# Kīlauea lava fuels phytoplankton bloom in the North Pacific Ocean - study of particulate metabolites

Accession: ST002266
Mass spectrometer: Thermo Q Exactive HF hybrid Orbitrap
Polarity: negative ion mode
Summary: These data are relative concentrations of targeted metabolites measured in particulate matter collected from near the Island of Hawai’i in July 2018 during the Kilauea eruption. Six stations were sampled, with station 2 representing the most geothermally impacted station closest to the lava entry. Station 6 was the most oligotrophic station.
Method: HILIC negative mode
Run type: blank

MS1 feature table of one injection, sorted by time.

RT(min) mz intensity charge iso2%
11.39 190.975 7.4e4 - -
11.39 107.049 6.8e4 - -
11.39 168.948 6.2e4 - -
11.40 114.935 3.1e5 - -
11.40 134.960 2.7e5 - -
11.40 60.957 1.9e5 - -
11.40 61.005 1.2e5 - -
11.42 96.984 9.8e4 - -
11.44 132.983 2.6e5 - -
11.44 60.975 1.0e5 - -
11.44 262.103 7.7e4 - -
11.45 156.943 2.4e5 - -
11.45 180.958 7.6e4 - -
11.47 115.039 1.1e5 - -
11.47 88.003 8.7e4 - -
11.47 233.924 8.2e4 - -
11.47 149.962 8.1e4 - -
11.47 199.170 7.8e4 - -
11.48 272.925 9.2e4 - -
11.48 94.963 7.3e4 - -
11.50 132.056 3.0e5 - -
11.50 157.050 1.9e5 - -
11.50 159.066 1.2e5 - -
11.50 172.976 7.7e4 - -
11.50 87.008 6.2e4 - -
11.51 214.080 2.2e5 - -
11.51 129.055 7.1e4 - -
11.51 152.970 5.1e4 - -
11.53 61.027 2.0e5 - -
11.53 78.966 1.2e5 - -
11.54 60.966 2.4e5 - -
11.56 114.935 3.2e5 - -
11.56 207.953 8.6e4 - -
11.58 435.074 2.1e5 - -
11.58 310.903 8.6e4 - -
11.59 433.076 3.1e5 - -
11.59 99.925 7.0e4 - -
11.59 211.282 6.7e4 - -
11.61 416.146 3.0e5 - -
11.61 272.884 1.1e5 - -
11.61 449.088 1.1e5 - -
11.61 92.049 8.8e4 - -
11.62 391.097 3.2e5 - -
11.62 341.110 3.0e5 - -
11.62 375.119 2.1e5 - -
11.62 375.132 1.8e5 - -
11.62 355.154 1.7e5 - -
11.62 227.771 1.0e5 - -
11.64 101.023 1.1e5 - -
11.64 134.981 8.7e4 - -
11.66 239.140 9.3e4 - -
11.67 176.956 8.2e4 - -
11.69 82.953 6.7e4 - -
11.72 227.767 1.5e5 - -
11.72 207.953 7.0e4 - -
11.72 117.091 7.0e4 - -
11.72 117.018 6.7e4 - -
11.73 61.009 1.2e5 - -
11.75 235.954 8.6e4 - -
11.77 114.935 3.0e5 - -
11.77 214.081 2.6e5 - -
11.77 254.883 9.2e4 - -
11.77 208.950 7.7e4 - -
11.77 161.045 6.3e4 - -
11.78 133.984 6.7e4 - -
11.80 112.985 7.3e4 - -
11.81 96.976 2.4e5 - -
11.81 107.035 1.5e5 - -
11.81 184.007 7.7e4 - -
11.83 98.024 7.5e4 - -
11.83 240.871 6.0e4 - -
11.84 60.967 2.5e5 - -
11.84 85.028 9.7e4 - -
11.84 228.070 5.6e4 - -
11.86 114.935 3.2e5 - -
11.86 61.010 1.3e5 - -
11.86 60.975 1.1e5 - -
11.86 132.056 8.3e4 - -
11.87 74.024 1.4e5 - -
11.89 190.975 7.5e4 - -
11.89 102.055 6.5e4 - -
11.91 350.045 1.3e5 - -
11.92 391.022 1.3e5 - -
11.92 373.024 9.2e4 - -
11.92 87.008 7.3e4 - -
11.94 406.999 1.4e5 - -
11.95 208.950 9.2e4 - -
11.97 188.981 9.2e4 - -
11.97 241.895 8.0e4 - -
11.98 61.115 3.1e5 - -
11.98 141.001 1.7e5 - -
12.00 109.040 2.9e5 - -
12.00 83.024 2.7e5 - -
12.00 145.051 2.4e5 - -
12.00 61.027 2.1e5 - -
12.02 199.170 7.2e4 - -
12.03 60.967 2.4e5 - -
12.03 152.035 1.2e5 - -
12.05 60.957 2.4e5 - -
12.05 94.963 9.8e4 - -
